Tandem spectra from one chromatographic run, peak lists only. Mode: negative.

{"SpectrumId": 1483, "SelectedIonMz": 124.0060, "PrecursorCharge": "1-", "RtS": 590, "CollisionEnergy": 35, "peaks": [[74.9837,4],[79.9559,43],[124.0059,100]]}

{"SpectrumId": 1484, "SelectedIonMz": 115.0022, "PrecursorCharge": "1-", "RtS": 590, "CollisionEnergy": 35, "peaks": [[68.9942,8],[71.0124,100],[71.0488,9],[78.9548,3],[87.0543,3],[115.0024,7]]}

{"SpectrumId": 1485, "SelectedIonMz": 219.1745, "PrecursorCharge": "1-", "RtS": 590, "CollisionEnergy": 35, "peaks": [[219.0900,2],[219.1746,100],[219.2109,1],[219.2504,1],[219.2723,1]]}

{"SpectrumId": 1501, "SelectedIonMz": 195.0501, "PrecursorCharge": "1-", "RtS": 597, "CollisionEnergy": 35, "peaks": [[55.0154,13],[55.9653,12],[75.0076,40],[78.9576,51],[88.0389,26],[96.9681,100],[124.0059,31],[130.9923,17],[136.9317,12],[152.0017,19],[154.9593,18],[176.8947,23],[189.8429,15],[195.0504,16]]}

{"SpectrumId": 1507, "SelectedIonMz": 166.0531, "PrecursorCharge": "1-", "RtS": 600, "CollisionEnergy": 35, "peaks": [[68.9943,11],[79.9558,36],[80.9636,3],[122.9661,3],[140.9766,2],[166.0529,100]]}

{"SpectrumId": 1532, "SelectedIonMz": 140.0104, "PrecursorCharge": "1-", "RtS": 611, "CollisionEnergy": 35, "peaks": [[73.0279,4],[74.9922,11],[78.9575,100],[113.9337,4],[122.9053,12],[140.0102,7]]}

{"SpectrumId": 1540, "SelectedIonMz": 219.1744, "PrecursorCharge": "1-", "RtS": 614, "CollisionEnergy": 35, "peaks": [[219.0901,1],[219.1385,1],[219.1745,100],[219.2197,1],[219.2480,1],[219.2699,1]]}

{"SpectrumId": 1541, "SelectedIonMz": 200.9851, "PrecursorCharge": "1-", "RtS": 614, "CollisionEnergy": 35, "peaks": [[60.9917,6],[88.9866,56],[93.0331,21],[110.9686,100],[137.0229,11],[139.0383,4],[156.0765,3],[156.9951,8],[200.9851,92]]}

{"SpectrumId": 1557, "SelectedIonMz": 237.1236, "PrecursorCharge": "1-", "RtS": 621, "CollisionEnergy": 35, "peaks": [[59.0125,6],[61.0278,3],[96.9582,3],[138.9696,4],[150.8641,3],[166.0529,47],[193.1337,14],[196.0372,3],[214.0743,3],[237.1236,100]]}

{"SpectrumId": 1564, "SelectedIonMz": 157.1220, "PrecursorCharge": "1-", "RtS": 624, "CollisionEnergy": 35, "peaks": [[86.0232,5],[90.9699,20],[113.0593,8],[157.1220,100]]}

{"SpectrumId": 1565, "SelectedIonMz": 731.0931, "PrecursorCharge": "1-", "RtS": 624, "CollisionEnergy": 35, "peaks": [[96.9585,31],[128.0340,47],[143.0445,56],[160.0061,19],[177.0331,15],[179.0452,21],[210.0874,20],[236.0646,36],[254.0774,36],[272.0877,81],[294.0653,38],[306.0753,73],[326.0429,100],[328.0571,71]]}

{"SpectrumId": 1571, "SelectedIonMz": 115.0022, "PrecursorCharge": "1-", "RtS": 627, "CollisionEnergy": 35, "peaks": [[59.0124,3],[68.9943,9],[71.0124,100],[71.0489,12],[87.0545,3],[115.0024,10]]}

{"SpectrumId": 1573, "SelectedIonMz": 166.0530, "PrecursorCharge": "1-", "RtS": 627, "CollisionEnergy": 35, "peaks": [[68.9943,16],[78.9576,37],[79.9558,36],[80.9637,2],[166.0530,100]]}

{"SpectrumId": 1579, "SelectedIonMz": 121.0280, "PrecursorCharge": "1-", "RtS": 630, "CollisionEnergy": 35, "peaks": [[93.0331,12],[94.9915,9],[97.9467,3],[108.0202,3],[121.0280,100]]}

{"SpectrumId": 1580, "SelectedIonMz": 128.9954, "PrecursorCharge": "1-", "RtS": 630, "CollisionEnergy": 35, "peaks": [[58.9924,83],[68.9943,69],[71.9844,3],[83.0484,3],[85.0280,20],[111.0442,4],[119.1470,3],[128.9954,100]]}

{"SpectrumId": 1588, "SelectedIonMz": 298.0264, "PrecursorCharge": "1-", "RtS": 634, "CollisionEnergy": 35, "peaks": [[96.9586,100]]}

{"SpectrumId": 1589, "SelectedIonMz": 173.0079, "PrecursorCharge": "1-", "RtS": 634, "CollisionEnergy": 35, "peaks": [[85.0280,100],[86.0314,6],[111.0074,11],[129.0178,29],[154.9466,3],[154.9588,10]]}

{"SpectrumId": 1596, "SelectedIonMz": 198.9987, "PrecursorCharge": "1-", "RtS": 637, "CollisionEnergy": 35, "peaks": [[58.9924,24],[68.0126,4],[68.9943,29],[96.9586,3],[111.0187,4],[128.9954,100],[146.9864,13],[155.0086,3]]}

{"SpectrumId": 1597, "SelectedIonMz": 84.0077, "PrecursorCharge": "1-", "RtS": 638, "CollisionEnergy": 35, "peaks": [[70.8593,100],[80.7841,99]]}

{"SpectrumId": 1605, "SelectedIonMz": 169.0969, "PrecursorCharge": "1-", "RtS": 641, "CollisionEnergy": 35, "peaks": [[71.0124,9],[78.9576,32],[96.9406,6],[106.9792,7],[125.0958,12],[140.0705,5],[142.1226,6],[169.0970,100]]}

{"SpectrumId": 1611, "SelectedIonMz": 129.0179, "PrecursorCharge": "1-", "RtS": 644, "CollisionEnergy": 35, "peaks": [[58.9925,29],[68.9943,27],[85.0280,100],[86.0313,10],[129.0171,7]]}

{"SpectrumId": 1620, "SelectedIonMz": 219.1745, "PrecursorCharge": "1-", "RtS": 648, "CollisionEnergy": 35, "peaks": [[98.9541,1],[219.1745,100]]}

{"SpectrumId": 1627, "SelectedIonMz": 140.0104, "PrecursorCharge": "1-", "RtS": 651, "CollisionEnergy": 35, "peaks": [[56.9943,5],[68.0127,49],[73.0280,6],[74.9923,100],[78.9176,3],[78.9576,86],[122.9056,18]]}

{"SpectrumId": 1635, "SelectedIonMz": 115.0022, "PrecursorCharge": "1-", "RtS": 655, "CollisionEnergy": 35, "peaks": [[59.0123,5],[68.9942,13],[71.0124,100],[71.0487,10],[74.9924,4],[115.0022,9]]}

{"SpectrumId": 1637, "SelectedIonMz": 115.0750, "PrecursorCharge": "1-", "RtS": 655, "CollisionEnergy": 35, "peaks": [[59.0123,6],[68.9942,11],[71.0124,100],[71.0487,14],[74.9923,8],[115.0750,41]]}

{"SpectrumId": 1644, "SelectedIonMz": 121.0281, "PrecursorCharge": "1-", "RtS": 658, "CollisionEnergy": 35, "peaks": [[87.9704,2],[93.0331,15],[93.0578,2],[94.9915,17],[121.0280,100]]}

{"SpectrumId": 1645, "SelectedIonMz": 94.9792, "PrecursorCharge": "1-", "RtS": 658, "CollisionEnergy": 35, "peaks": [[76.9685,100],[94.9791,77]]}

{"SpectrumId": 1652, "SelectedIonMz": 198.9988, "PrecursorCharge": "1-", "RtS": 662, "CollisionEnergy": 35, "peaks": [[58.9924,22],[68.9942,24],[78.9576,5],[128.9954,100],[146.9860,14],[176.9408,5]]}

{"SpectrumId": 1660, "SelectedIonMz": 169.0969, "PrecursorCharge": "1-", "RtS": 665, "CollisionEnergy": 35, "peaks": [[54.9045,3],[71.0123,5],[125.0959,10],[169.0968,100]]}

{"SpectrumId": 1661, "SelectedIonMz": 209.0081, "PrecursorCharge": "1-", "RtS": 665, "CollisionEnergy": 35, "peaks": [[57.0334,4],[59.0172,3],[75.0076,12],[87.0072,22],[100.9869,6],[121.0281,100],[129.0185,5],[147.0078,16],[165.0178,23],[165.0391,5],[169.0976,18],[173.0498,7],[206.2187,4]]}

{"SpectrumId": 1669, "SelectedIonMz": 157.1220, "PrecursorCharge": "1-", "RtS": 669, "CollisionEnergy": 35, "peaks": [[69.0329,4],[74.9922,4],[78.9572,3],[90.9699,100],[113.0593,7],[133.0168,3],[157.1221,60]]}

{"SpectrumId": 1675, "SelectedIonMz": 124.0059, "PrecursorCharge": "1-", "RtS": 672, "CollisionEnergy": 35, "peaks": [[79.9559,57],[87.9239,19],[124.0062,100]]}

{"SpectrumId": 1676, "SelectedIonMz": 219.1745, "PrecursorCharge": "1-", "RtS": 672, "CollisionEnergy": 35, "peaks": [[78.9575,1],[219.1745,100]]}

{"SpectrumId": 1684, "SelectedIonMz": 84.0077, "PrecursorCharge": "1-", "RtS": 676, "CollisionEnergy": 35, "peaks": [[51.5398,84],[55.4996,100],[63.1583,88],[63.6111,96]]}

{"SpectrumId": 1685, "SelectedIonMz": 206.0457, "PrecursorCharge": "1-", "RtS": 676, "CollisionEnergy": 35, "peaks": [[56.9945,4],[74.9923,6],[79.9557,10],[166.0529,100],[188.9384,5]]}

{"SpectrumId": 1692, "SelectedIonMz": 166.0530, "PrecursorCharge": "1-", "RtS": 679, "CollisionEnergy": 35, "peaks": [[68.9943,11],[79.9558,36],[80.9636,3],[122.9661,5],[140.9765,2],[166.0529,100]]}

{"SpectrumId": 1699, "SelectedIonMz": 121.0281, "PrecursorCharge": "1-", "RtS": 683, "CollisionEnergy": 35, "peaks": [[70.9534,2],[85.0066,2],[93.0332,11],[94.9916,19],[109.9661,2],[121.0280,100]]}

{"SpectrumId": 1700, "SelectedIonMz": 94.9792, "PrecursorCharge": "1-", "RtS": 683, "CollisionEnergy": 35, "peaks": [[76.9685,100],[94.9791,79]]}

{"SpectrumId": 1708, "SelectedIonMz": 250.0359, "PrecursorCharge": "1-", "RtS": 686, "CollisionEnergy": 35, "peaks": [[166.0529,100]]}

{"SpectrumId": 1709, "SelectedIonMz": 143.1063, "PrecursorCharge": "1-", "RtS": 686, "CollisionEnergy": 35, "peaks": [[76.9900,30],[78.9989,19],[83.0490,4],[99.0443,8],[99.9242,88],[109.1199,5],[124.9174,5],[143.1062,100]]}

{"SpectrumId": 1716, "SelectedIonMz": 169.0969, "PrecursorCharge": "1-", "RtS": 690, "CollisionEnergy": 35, "peaks": [[71.0124,13],[125.0957,14],[169.0969,100]]}

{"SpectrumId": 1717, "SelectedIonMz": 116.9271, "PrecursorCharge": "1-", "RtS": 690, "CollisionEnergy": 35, "peaks": [[59.0123,1],[60.9917,11],[72.9683,4],[73.0280,29],[74.9922,1],[99.0074,2],[99.9243,19],[116.9271,100]]}

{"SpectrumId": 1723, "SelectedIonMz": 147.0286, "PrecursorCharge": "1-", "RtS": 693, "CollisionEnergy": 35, "peaks": [[52.0500,29],[85.0280,80],[87.0072,96],[92.8726,28],[120.0651,34],[129.0181,79],[147.0286,100]]}

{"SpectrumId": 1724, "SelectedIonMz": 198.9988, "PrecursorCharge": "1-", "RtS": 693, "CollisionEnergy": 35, "peaks": [[58.9925,17],[68.9943,26],[128.9954,100],[146.9862,13],[176.9411,3]]}

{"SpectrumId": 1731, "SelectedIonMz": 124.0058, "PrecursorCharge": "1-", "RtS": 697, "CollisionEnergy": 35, "peaks": [[67.0351,14],[79.9558,33],[124.0058,100]]}

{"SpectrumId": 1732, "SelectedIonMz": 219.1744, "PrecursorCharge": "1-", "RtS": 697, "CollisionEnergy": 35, "peaks": [[219.0917,1],[219.1745,100],[219.2092,1],[219.2686,1]]}

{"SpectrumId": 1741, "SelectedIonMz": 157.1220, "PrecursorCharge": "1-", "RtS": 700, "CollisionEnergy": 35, "peaks": [[74.9922,4],[90.9699,100],[113.0594,8],[116.9273,5],[157.1221,59]]}

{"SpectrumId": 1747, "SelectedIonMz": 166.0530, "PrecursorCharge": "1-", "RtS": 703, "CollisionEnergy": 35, "peaks": [[60.9917,1],[68.9943,11],[79.9558,34],[80.9636,3],[122.0231,1],[122.9662,4],[140.9768,2],[166.0529,100]]}

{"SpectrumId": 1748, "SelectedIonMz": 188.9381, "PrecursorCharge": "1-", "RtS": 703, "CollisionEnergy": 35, "peaks": [[56.9944,73],[59.9839,12],[64.9684,3],[99.0412,5],[102.0544,5],[108.8727,3],[114.9635,13],[141.8969,4],[144.9139,5],[147.8992,4],[148.9605,10],[162.9593,5],[188.9380,100]]}

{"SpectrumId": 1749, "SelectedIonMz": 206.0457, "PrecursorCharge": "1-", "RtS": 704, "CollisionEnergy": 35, "peaks": [[74.9926,5],[79.9557,7],[166.0530,100],[188.9384,4]]}

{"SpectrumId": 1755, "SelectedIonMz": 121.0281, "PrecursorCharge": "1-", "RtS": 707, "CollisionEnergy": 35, "peaks": [[50.9287,2],[93.0329,13],[94.9917,25],[108.0201,3],[121.0280,100]]}

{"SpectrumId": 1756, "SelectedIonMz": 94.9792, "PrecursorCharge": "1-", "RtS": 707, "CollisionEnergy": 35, "peaks": [[76.9685,100],[94.9791,84]]}

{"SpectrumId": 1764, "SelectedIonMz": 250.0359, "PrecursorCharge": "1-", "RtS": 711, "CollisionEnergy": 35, "peaks": [[166.0530,100]]}

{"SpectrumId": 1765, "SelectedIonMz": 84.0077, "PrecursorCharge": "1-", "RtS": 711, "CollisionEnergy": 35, "peaks": [[52.0198,92],[54.3017,88],[55.2464,87],[59.6132,100],[67.0343,99]]}

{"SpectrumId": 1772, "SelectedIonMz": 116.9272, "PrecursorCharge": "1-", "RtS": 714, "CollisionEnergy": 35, "peaks": [[60.9917,1],[73.0282,1],[99.9243,18],[100.9244,1],[116.9271,100]]}

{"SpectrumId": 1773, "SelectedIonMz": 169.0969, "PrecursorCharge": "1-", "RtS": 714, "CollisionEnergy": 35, "peaks": [[71.0123,9],[78.9572,6],[85.0291,6],[91.0768,6],[104.0911,6],[113.0732,7],[125.0956,19],[169.0969,100]]}

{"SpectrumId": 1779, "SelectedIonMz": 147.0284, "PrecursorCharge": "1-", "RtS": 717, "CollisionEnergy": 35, "peaks": [[85.0281,41],[85.0552,29],[87.0072,64],[147.0282,100]]}

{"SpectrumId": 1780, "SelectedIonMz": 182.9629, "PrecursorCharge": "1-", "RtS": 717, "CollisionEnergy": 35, "peaks": [[112.9597,100],[112.9836,4],[182.9630,5]]}

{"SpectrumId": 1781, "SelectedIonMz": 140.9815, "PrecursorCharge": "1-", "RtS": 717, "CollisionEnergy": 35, "peaks": [[56.9944,4],[74.9923,100],[75.9932,11],[97.9298,9],[112.9865,59],[122.9057,7],[122.9662,4],[140.9816,92]]}

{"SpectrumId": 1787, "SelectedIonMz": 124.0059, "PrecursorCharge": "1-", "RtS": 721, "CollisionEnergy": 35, "peaks": [[73.0818,18],[79.9558,56],[103.8998,19],[124.0060,100]]}

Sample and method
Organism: Mus musculus
MS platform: Thermo Q Exactive Orbitrap
Time: embryonic day 12
Genotype: Akita diabetic dam
Treatment: 13C-glucose infusion of dam for 3 hours
Health: diabetic pregnancy (hyperglycemic)
Material: fetal heart
Title: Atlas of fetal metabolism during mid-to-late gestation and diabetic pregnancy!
